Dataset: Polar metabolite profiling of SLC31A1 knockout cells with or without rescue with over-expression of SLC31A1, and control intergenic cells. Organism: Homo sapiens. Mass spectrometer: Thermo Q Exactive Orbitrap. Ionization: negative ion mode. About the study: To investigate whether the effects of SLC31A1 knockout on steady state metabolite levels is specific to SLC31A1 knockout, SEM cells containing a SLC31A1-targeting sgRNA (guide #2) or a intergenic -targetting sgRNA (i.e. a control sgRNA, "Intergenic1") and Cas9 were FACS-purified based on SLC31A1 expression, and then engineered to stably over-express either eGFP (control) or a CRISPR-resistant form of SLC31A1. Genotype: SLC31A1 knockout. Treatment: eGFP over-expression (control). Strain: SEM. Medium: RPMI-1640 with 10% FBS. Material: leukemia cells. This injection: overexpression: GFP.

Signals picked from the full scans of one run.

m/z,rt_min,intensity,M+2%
94.981,0.08,2.1e7,-
94.981,0.43,1.6e7,-
94.981,0.63,1.7e7,-
153.997,0.73,3.8e6,-
94.981,0.83,1.7e7,-
94.981,1.00,1.7e7,-
153.997,1.00,3.8e6,-
94.981,1.17,1.7e7,-
94.981,1.52,1.7e7,-
885.551,1.63,1.3e7,28
788.547,1.63,6.3e6,20
339.200,1.68,3.1e7,5
325.184,1.68,1.7e8,4
435.958,1.71,5.3e6,12
792.540,1.71,3.9e6,23
311.169,1.74,2.8e8,4
297.153,1.74,1.8e8,1
374.245,1.74,1.5e7,4
820.572,1.74,8.0e6,15
298.943,1.75,7.0e7,5
749.189,1.76,1.1e7,18
283.264,1.76,1.1e7,-
299.149,1.78,7.7e6,-
735.173,1.79,2.1e7,18
255.233,1.79,2.0e7,2
364.985,1.79,1.5e7,-
349.009,1.79,8.0e6,-
420.034,1.79,6.0e6,-
309.153,1.79,5.2e6,32
846.587,1.79,4.7e6,-
379.007,1.81,8.0e8,8
422.997,1.81,7.7e8,8
333.014,1.81,9.0e7,11
350.975,1.81,7.5e7,10
242.013,1.81,7.1e7,4
347.034,1.81,1.1e7,8
226.018,1.81,3.5e8,5
153.997,1.81,2.2e8,5
847.000,1.81,8.6e7,27
306.985,1.81,4.4e7,9
721.157,1.81,1.8e7,18
454.969,1.81,1.4e7,11
265.029,1.81,1.4e7,-
332.006,1.81,9.0e6,-
152.989,1.81,6.6e6,-
379.032,1.83,5.2e6,-
382.005,1.84,1.1e7,-
169.992,1.84,8.2e6,-
335.009,1.84,5.1e6,19
289.980,1.84,4.3e6,-
378.987,1.84,4.0e6,-
408.981,1.87,6.6e6,25
293.176,1.87,5.8e6,-
274.003,1.89,4.9e6,-
393.022,1.89,4.9e6,-
547.964,1.95,7.0e7,41
258.008,1.95,1.3e7,4
157.123,1.97,3.9e7,-
171.139,2.00,1.8e7,-
165.041,2.00,1.7e7,7
346.050,2.00,4.6e6,5
302.061,2.00,3.8e6,-
333.092,2.02,3.6e7,4
289.102,2.02,1.3e7,5
192.049,2.03,5.6e7,5
143.108,2.05,2.8e7,-
279.045,2.05,1.7e7,4
323.035,2.05,5.6e6,4
242.176,2.10,9.3e6,-
457.054,2.10,8.3e6,7
275.136,2.10,7.1e6,-
224.039,2.10,7.0e6,5
225.008,2.10,4.0e6,-
268.029,2.10,3.9e6,-
129.092,2.13,2.6e7,-
312.055,2.13,5.7e6,5
153.023,2.24,4.8e7,5
129.056,2.29,4.0e6,-
115.076,2.35,5.3e6,-
155.986,2.37,2.8e7,-
199.976,2.37,5.8e6,31
161.036,2.40,1.3e7,-
126.996,2.40,5.7e6,29
157.983,2.43,9.6e6,-
120.999,2.45,2.3e7,-
138.020,2.45,6.2e6,-
91.022,2.53,5.9e6,-
153.997,2.59,9.1e6,-
138.020,2.59,7.4e6,-
91.022,2.61,7.5e6,4
153.997,2.69,1.0e7,-
138.020,2.69,8.0e6,-
224.978,2.69,3.9e6,-
170.001,2.77,2.2e7,-
150.002,2.85,2.0e7,-
122.007,2.85,1.7e7,-
261.937,2.85,4.2e6,-
126.012,2.85,3.8e6,33
148.994,2.88,1.1e8,-
446.972,2.88,5.5e7,8
120.999,2.88,3.6e7,-
170.001,2.88,3.1e7,32
223.985,2.88,7.1e6,-
164.989,2.88,4.9e6,-
178.992,2.91,1.9e8,4
150.990,2.93,5.1e6,-
220.019,2.99,4.2e6,-
161.989,2.99,4.2e6,-
222.982,3.01,8.4e7,-
193.008,3.01,7.8e7,-
147.020,3.01,6.9e6,-
121.029,3.15,9.9e6,-
138.020,3.15,8.0e6,-
152.989,3.17,8.7e6,-
154.963,3.20,8.3e6,-
459.913,3.23,1.3e7,-
122.991,3.28,5.7e6,-
94.981,3.31,2.0e7,-
458.910,3.39,7.8e7,-
460.905,3.41,1.3e7,-
126.968,3.47,1.7e7,-
168.999,3.47,7.3e6,-
152.989,3.49,1.0e8,-
110.991,3.49,1.6e7,-
138.020,3.49,8.0e6,-
124.991,3.52,5.2e6,-
124.994,3.55,7.0e6,-
426.937,3.57,6.7e8,-
338.957,3.57,2.4e7,13
429.935,3.57,1.4e7,-
410.960,3.57,1.3e7,-
365.975,3.57,3.9e6,-
428.932,3.62,7.9e7,-
122.991,3.62,3.2e7,-
107.991,3.62,1.4e7,-
153.992,3.62,8.9e6,-
291.957,3.62,5.1e6,-
427.940,3.65,1.1e8,-
520.964,3.65,1.1e7,15
294.960,3.65,7.4e6,-
293.968,3.67,5.9e6,-
426.907,3.67,4.6e6,-
155.966,3.68,5.3e6,-
126.968,3.70,2.6e7,10
154.963,3.73,7.4e7,-
292.965,3.73,5.3e7,-
228.951,3.73,3.6e7,-
382.948,3.73,1.3e7,14
136.004,3.73,4.2e6,-
184.961,3.76,1.9e8,10
156.959,3.76,7.3e6,-
289.954,3.76,5.9e6,-
122.991,3.81,5.6e7,-
416.947,3.84,5.5e6,-
257.993,3.86,6.2e6,-
110.991,3.92,4.1e7,-
122.991,3.94,5.8e7,-
257.994,3.94,1.1e7,-
153.993,3.99,1.2e7,-
185.969,3.99,8.4e6,-
124.994,4.02,1.5e7,-
822.910,4.02,9.9e6,-
82.996,4.02,4.4e6,-
181.992,4.05,4.7e6,-
152.989,4.07,3.1e8,-
110.991,4.07,5.0e7,-
139.989,4.07,2.1e7,-
107.991,4.07,1.9e7,-
123.986,4.07,4.9e6,-
232.985,4.07,4.4e6,-
164.018,4.07,4.4e6,-
122.991,4.10,7.5e7,-
229.959,4.10,9.9e6,-
258.977,4.10,3.8e6,-
154.993,4.13,4.1e6,-
153.988,4.13,3.9e6,-
257.996,4.15,1.8e7,-
154.003,4.15,4.1e6,-
153.993,4.18,1.3e7,-
245.981,4.18,3.8e6,-
204.979,4.21,6.7e6,-
258.091,4.21,4.0e6,-
135.986,4.23,7.6e6,-
138.986,4.26,3.9e8,-
122.991,4.26,6.9e7,-
213.992,4.26,1.9e7,-
153.992,4.26,1.2e7,-
258.000,4.26,9.0e6,-
203.995,4.26,8.5e6,-
261.973,4.26,7.8e6,-
154.996,4.26,5.8e6,-
813.923,4.26,4.9e6,-
154.985,4.29,1.6e7,-
170.995,4.29,1.2e7,-
162.002,4.29,4.6e6,-
171.988,4.34,1.1e7,-
106.996,4.34,1.0e7,-
217.986,4.34,5.5e6,-
306.967,4.34,5.2e6,-
257.959,4.34,4.6e6,-
